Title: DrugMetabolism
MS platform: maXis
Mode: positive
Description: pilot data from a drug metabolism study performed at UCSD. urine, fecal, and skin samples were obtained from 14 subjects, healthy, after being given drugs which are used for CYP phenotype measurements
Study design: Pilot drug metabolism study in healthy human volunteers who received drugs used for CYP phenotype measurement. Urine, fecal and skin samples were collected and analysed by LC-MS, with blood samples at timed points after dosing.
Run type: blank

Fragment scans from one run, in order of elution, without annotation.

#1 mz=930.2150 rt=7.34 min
151.0335|3%
178.9881|5%
187.0662|3%
209.0117|4%
225.0576|4%
226.8741|3%
284.8095|4%
286.8994|3%
299.0602|5%
300.8788|3%
342.0219|3%
356.0687|7%
357.0901|4%
359.0560|4%
361.0222|4%
371.1015|7%
373.0894|4%
398.9439|4%
429.0934|6%
435.0240|4%
464.4088|3%
505.9416|3%
626.3867|4%
865.8831|3%
893.2617|3%
911.2913|4%
915.2751|4%
930.2270|100%

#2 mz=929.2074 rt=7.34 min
167.0600|28%
192.0059|39%
213.9220|29%
227.0386|50%
231.1040|29%
265.0211|32%
268.0009|63%
285.0041|68%
299.0576|70%
300.0673|100%
329.9565|29%
341.0227|32%
355.0640|81%
357.8972|32%
359.0574|39%
360.0270|81%
371.0825|46%
372.0972|48%
373.1056|32%
376.7444|29%
401.9866|29%
403.9439|31%
430.0756|43%
431.0789|32%
432.0846|45%
925.9800|35%
926.2579|33%
927.2689|44%

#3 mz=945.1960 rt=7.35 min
206.8736|7%
211.1302|7%
235.0911|6%
264.9976|6%
281.8463|8%
312.9142|5%
324.8499|5%
343.7968|5%
362.9276|5%
384.9558|7%
406.2928|6%
433.0768|5%
476.9690|9%
478.0439|5%
541.1325|7%
594.1318|5%
655.3215|8%
760.8651|6%
770.7394|6%
774.4115|9%
809.6401|7%
810.7410|5%
849.8241|5%
858.5435|6%
862.9583|8%
900.0115|7%
941.5422|6%
945.2026|100%

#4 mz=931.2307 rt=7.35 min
140.9019|4%
204.9845|5%
226.9453|3%
240.1635|5%
267.0363|4%
270.8687|4%
285.0135|4%
299.0684|4%
346.3975|6%
355.0773|4%
357.0573|4%
363.0338|4%
373.1010|7%
436.2113|5%
447.8985|4%
453.8735|5%
556.8492|5%
574.1835|4%
592.8942|3%
625.1736|3%
642.9285|4%
691.0406|4%
765.8820|3%
855.6246|6%
919.2924|3%
921.7672|4%
929.2250|100%
931.2276|91%

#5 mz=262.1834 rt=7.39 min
130.0035|47%
142.9143|100%
149.0694|97%
152.0670|88%
161.0915|71%
178.1230|88%
222.9744|94%

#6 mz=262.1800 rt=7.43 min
82.9314|7%
133.0652|5%
136.0468|10%
164.1061|12%
175.8928|11%
201.1107|12%
205.0363|15%
237.0802|7%
262.1822|100%

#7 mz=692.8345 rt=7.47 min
121.0118|21%
174.9563|18%
200.9568|20%
216.9224|70%
218.9260|21%
220.9384|17%
226.9526|70%
226.9860|21%
227.8870|15%
288.9121|16%
311.0836|16%
312.2940|17%
352.9050|27%
353.9073|20%
355.1529|25%
417.8475|19%
420.8333|15%
420.8719|44%
422.8817|66%
439.3165|89%
441.3340|22%
452.7580|15%
488.8678|39%
526.9293|21%
656.3491|22%
675.5992|100%
676.5990|25%
677.6057|24%
